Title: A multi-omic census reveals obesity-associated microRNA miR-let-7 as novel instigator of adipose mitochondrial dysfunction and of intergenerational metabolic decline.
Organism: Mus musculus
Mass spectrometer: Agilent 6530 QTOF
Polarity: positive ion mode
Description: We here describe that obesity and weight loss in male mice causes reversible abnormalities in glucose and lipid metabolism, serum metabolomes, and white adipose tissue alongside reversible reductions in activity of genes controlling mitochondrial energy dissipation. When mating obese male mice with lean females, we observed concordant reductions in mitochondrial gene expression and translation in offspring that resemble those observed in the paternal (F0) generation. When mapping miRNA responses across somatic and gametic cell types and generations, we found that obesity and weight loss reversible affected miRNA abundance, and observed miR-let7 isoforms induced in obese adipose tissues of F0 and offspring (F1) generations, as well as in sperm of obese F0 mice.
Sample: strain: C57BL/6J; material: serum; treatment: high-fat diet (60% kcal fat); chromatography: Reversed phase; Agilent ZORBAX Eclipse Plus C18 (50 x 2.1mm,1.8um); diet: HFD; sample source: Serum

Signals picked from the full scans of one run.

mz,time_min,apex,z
123.055,2.17,7.2e2,-
234.133,2.18,1.9e3,-
130.967,2.18,1.1e3,-
277.144,2.18,1.1e3,-
159.969,2.18,8.4e2,-
174.958,2.18,1.2e3,-
207.983,2.19,1.2e3,-
147.107,2.19,9.7e2,-
85.029,2.19,7.7e2,-
164.074,2.19,3.9e3,-
154.970,2.19,9.4e2,-
136.051,2.20,3.0e3,-
263.075,2.20,1.4e3,-
326.090,2.20,1.1e3,-
181.985,2.21,8.5e2,-
110.011,2.22,1.2e3,-
216.045,2.22,1.9e3,-
233.058,2.22,1.0e3,-
189.009,2.22,8.3e2,-
69.034,2.23,7.5e2,-
140.963,2.23,7.0e2,-
149.019,2.23,2.8e3,-
127.038,2.23,1.5e3,-
241.024,2.23,7.7e2,-
133.928,2.23,7.1e2,-
199.998,2.24,9.4e2,-
221.022,2.24,8.8e2,-
188.052,2.24,1.0e3,-
172.957,2.25,2.7e3,-
240.120,2.25,2.2e3,-
85.028,2.25,1.4e3,-
159.064,2.25,1.6e3,-
135.002,2.25,7.2e2,-
276.144,2.27,1.4e3,-
122.964,2.28,1.2e3,-
223.988,2.28,9.4e2,-
60.044,2.28,8.6e2,-
944.986,2.28,7.2e2,-
129.055,2.29,1.8e3,-
154.970,2.29,1.4e3,-
